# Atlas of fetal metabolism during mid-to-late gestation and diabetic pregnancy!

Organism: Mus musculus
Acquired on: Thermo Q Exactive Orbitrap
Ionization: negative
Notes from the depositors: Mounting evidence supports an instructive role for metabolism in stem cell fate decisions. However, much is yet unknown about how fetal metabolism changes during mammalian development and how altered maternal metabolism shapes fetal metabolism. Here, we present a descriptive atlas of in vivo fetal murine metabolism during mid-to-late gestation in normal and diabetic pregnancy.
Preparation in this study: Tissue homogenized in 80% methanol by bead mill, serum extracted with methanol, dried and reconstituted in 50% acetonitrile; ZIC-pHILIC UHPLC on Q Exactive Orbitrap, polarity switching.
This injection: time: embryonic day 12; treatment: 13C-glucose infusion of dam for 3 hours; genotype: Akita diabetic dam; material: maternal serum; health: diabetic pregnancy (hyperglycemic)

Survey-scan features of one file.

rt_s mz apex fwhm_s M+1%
568 135.028 8.7e6 22 7
568 207.013 5.6e6 19 8
568 411.028 7.0e5 45 21
575 315.040 1.9e6 35 11
578 313.051 6.1e6 38 19
578 425.079 2.7e6 16 18
578 156.021 1.6e6 41 14
584 123.041 6.6e6 9 2
584 389.058 5.9e6 32 -
587 145.036 6.3e7 9 2
587 291.093 1.5e7 19 11
587 145.538 6.8e6 9 2
587 291.098 5.7e6 19 12
587 329.028 4.5e6 22 10
587 427.963 3.6e6 26 12
587 353.009 3.4e6 19 13
587 164.010 2.7e6 16 12
587 291.103 2.3e6 19 -
587 230.995 2.2e6 25 10
587 523.084 1.7e6 22 24
587 72.771 1.5e6 19 -
587 176.000 1.4e6 16 -
587 123.543 1.3e6 9 -
587 627.087 1.2e6 16 27
587 222.483 7.8e5 19 19
590 291.082 6.7e8 19 11
590 583.171 2.3e7 16 22
590 123.041 1.9e7 9 1
590 143.081 3.0e6 12 9
590 187.071 2.0e6 12 7
590 203.066 1.5e6 12 13
590 313.064 1.1e6 29 9
590 720.053 9.7e5 16 21
590 247.092 9.5e5 19 -
590 621.117 9.3e5 19 21
590 273.072 8.2e5 16 -
590 272.064 7.8e5 12 -
590 114.054 7.8e5 16 -
590 101.047 7.7e5 12 -
590 145.056 7.5e5 13 -
